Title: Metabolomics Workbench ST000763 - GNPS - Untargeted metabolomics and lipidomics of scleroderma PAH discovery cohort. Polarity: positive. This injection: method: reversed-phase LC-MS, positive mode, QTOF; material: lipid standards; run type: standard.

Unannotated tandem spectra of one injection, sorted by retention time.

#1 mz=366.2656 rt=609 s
50-100% | 88.1134, 279.0931
10-50% | 201.0465

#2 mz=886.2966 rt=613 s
50-100% | 581.8356, 886.2957
10-50% | 613.8920
0-10% | 580.8295, 582.8392, 612.8854, 614.8958

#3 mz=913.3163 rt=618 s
50-100% | 913.3146
10-50% | 608.8539, 609.8621, 612.8847
0-10% | 607.8531, 610.8657, 611.8767, 613.8903

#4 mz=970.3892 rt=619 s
50-100% | 970.3875
10-50% | 88.1131, 621.2933, 845.5439, 875.5919, 905.6365, 935.6907
0-10% | 593.2563, 635.3472, 761.5089, 773.5571, 791.5541, 863.5682, 887.6248, 893.6315

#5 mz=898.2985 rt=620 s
50-100% | 898.3004
10-50% | 593.8409, 594.8442, 595.8506, 609.8707
0-10% | 592.8362, 596.8600, 597.4844, 597.8603, 599.5016, 601.5255, 608.8532, 610.8730, 611.8816, 612.8722, 612.8929, 613.8861, 881.7357

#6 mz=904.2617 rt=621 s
50-100% | 904.2653
10-50% | 598.8682, 599.8722, 615.8990
0-10% | 597.8421, 597.8625, 597.8945, 599.7838, 600.8015, 600.8666, 613.8904, 613.9089, 614.8969, 615.8531, 844.1865, 844.4120

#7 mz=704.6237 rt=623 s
50-100% | 399.3254, 704.6213
10-50% | 417.3374, 669.5801
0-10% | 191.1060, 287.1997, 313.2899, 339.3060, 381.3159

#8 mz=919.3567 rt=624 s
50-100% | 613.8892, 614.8929, 919.3508
10-50% | 615.9020
0-10% | 612.8870

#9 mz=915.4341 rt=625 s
50-100% | 610.8705, 611.8770, 612.8831
10-50% | 609.8665, 613.8900
0-10% | 614.8950

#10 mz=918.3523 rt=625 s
50-100% | 613.8882, 918.3461
10-50% | 612.8823, 614.8953, 615.8903
0-10% | 611.9060

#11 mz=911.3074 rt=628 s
50-100% | 911.3078
10-50% | 606.8466, 607.8526, 608.8600, 609.8656, 610.8701
0-10% | 605.8386, 611.8775, 612.8845, 613.8898

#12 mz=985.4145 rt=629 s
50-100% | 985.4070
10-50% | 88.1134
0-10% | 677.4782, 925.3168, 968.8005

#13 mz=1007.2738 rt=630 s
50-100% | 922.3015, 1007.2808
0-10% | 925.3102, 963.3052

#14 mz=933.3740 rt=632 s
50-100% | 933.3724
10-50% | 612.8837, 628.9125, 629.9184
0-10% | 613.8900, 627.9062, 630.9211

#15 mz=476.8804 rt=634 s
50-100% | 416.8445, 417.0027, 460.2895, 476.8842
10-50% | 202.9731, 338.8402, 347.9786, 393.2306, 394.2368, 398.8278, 398.8419, 416.8277, 416.8983, 416.9387, 416.9666, 440.8952, 458.8969, 459.2843

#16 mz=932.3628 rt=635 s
50-100% | 932.3647
10-50% | 627.9061, 628.9155
0-10% | 610.8803, 611.8787, 612.8849, 613.8859, 626.9058, 627.8679, 629.9203, 630.9385, 867.5948, 872.8159, 897.7504

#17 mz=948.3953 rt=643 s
50-100% | 948.3959
10-50% | 643.9353, 644.9402
0-10% | 611.8787, 612.8842, 613.8890, 642.9285, 645.9496

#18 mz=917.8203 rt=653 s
50-100% | 917.8226
10-50% | 69.0459
0-10% | 323.0986, 612.8885, 613.8914, 822.4673, 827.6728, 857.7114, 857.8071, 899.7720, 914.9265

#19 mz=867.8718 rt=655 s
50-100% | 579.5349, 580.5381

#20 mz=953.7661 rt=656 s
50-100% | 871.7742, 953.7696
10-50% | 846.5477
0-10% | 906.6436, 936.7023

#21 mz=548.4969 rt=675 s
50-100% | 419.3511, 475.4146, 548.5041
10-50% | 107.0502, 149.0600, 167.0700, 531.4789
0-10% | 102.1295, 163.1123, 205.1219, 489.2573, 513.4210

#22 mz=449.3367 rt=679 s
50-100% | 449.3414
10-50% | 59.0632
0-10% | 102.1284

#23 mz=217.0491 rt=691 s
50-100% | 98.9754, 158.0122
10-50% | 115.9622, 116.1440, 135.0023, 157.0184, 157.1334, 173.0798, 175.9854, 217.0510
0-10% | 55.0611, 133.9733, 155.0726, 156.9353, 157.9737, 158.9972, 199.1724, 200.0934

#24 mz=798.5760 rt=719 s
50-100% | 391.2845
10-50% | 149.0233, 798.5866
0-10% | 167.0332, 279.1590

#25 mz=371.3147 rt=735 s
50-100% | 371.3097
10-50% | 59.0628, 88.1129, 102.1290, 111.0445, 129.0548, 147.0652, 259.1883, 268.2609, 284.1985
0-10% | 101.0600, 241.1774, 267.0348, 282.2762, 284.1620, 310.9583, 311.0491, 311.1325

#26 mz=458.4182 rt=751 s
50-100% | 88.1131, 458.4195
10-50% | 398.2968
0-10% | 286.1716, 441.3259

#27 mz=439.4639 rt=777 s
50-100% | 88.1135, 439.4623
10-50% | 102.1285, 352.3590
0-10% | 352.2394

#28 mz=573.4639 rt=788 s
50-100% | 573.4631
10-50% | 59.0628
0-10% | 88.1134, 102.1228, 252.9848, 253.9847, 384.3236, 407.8430, 413.2632, 513.1935, 513.2169, 522.2900, 538.3291, 556.4213

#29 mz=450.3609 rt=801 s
50-100% | 59.0631
10-50% | 60.0662, 60.0834, 391.2852
0-10% | 88.1135, 102.1294, 149.0239, 365.1045

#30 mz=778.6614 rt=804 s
50-100% | 743.6208, 778.6564
10-50% | 221.0475, 473.3296, 761.6293
0-10% | 461.2925, 725.6121

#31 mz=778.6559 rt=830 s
50-100% | 743.6210, 778.6583
10-50% | 221.0477, 473.3284, 725.6091, 761.6352
0-10% | 461.2914

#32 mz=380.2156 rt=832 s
50-100% | 102.1289, 279.0936, 380.2150
10-50% | 88.1134
0-10% | 201.0464, 259.9393, 363.3086

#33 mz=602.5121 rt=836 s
50-100% | 602.5172
10-50% | 88.1132

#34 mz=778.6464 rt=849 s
50-100% | 743.6206, 778.6565
10-50% | 221.0478, 473.3286, 725.6101, 761.6287
0-10% | 461.2940, 713.5714

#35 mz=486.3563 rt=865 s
50-100% | 486.3530
10-50% | 88.1134
0-10% | 59.0630, 102.1286, 399.2489, 427.3044

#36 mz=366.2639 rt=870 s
50-100% | 88.1132, 279.0939
10-50% | 366.2645
0-10% | 201.0467, 331.2488

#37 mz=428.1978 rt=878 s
50-100% | 88.1138, 102.1289, 428.2003
0-10% | 185.1152, 238.9755, 271.1545, 323.9363, 338.8603, 343.2191, 356.8652, 367.9418, 411.2785

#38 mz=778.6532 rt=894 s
50-100% | 743.6216, 778.6580
10-50% | 221.0477, 473.3301, 725.6133, 761.6328
0-10% | 461.2936

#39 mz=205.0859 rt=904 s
50-100% | 163.9681
10-50% | 78.9530, 119.9783, 122.9419, 127.9558, 128.9564, 169.9653, 170.9674, 186.9922, 187.9938
0-10% | 63.9317, 84.9968, 118.0870, 145.0544, 146.9115, 149.0208

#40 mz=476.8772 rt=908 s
50-100% | 128.9541, 263.0179, 356.9281, 398.8561, 416.8890, 460.2854
10-50% | 59.0641, 88.1154, 102.1285, 296.8764, 347.9902, 394.2011, 394.2488, 416.8285, 416.9611, 432.9835, 440.8975, 458.9219

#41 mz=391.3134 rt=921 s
50-100% | 149.0234
10-50% | 167.0341
0-10% | 279.1598

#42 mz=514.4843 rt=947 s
50-100% | 88.1131, 413.2674, 514.4820
0-10% | 429.2435, 456.3547, 479.3006, 497.3428

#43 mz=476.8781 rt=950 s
50-100% | 128.9543, 263.0177, 269.0308, 356.9365, 398.8553, 416.8440, 416.8923, 460.2765
10-50% | 59.0629, 86.0984, 88.1151, 102.1250, 296.9154, 391.8288, 416.9298, 432.9854, 433.0177, 458.9209

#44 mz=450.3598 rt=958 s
50-100% | 59.0631
10-50% | 60.0660, 60.0839, 88.1130, 391.2831
0-10% | 102.1292, 149.0236, 365.1058

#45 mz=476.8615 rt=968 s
50-100% | 356.9310, 398.8526, 398.9393, 433.0191, 433.0314
10-50% | 128.9568, 204.9748, 263.0218, 312.8995, 348.0040, 362.8467, 394.2440, 416.8644, 432.9284, 432.9743, 458.8261, 458.8743, 460.2757

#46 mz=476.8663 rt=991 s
50-100% | 263.0201, 394.2125, 432.9719, 460.2845
10-50% | 88.1136, 128.9554, 269.0343, 356.9398, 398.8518, 416.8432, 416.9362, 416.9973
0-10% | 86.1017, 347.9960

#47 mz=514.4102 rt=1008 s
50-100% | 88.1134, 413.2675, 514.4062
0-10% | 454.2038, 479.2815

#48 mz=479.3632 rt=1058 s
50-100% | 88.1135
10-50% | 89.1166

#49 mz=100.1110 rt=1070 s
50-100% | 55.0574, 83.0869, 100.1124
0-10% | 53.0423

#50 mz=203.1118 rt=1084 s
50-100% | 82.9988, 101.0103, 143.0562
10-50% | 143.0188, 173.1057, 186.1129, 203.1124
0-10% | 101.9477, 102.0910, 102.9666, 119.0211, 128.9542, 134.1005, 161.0730, 161.0931
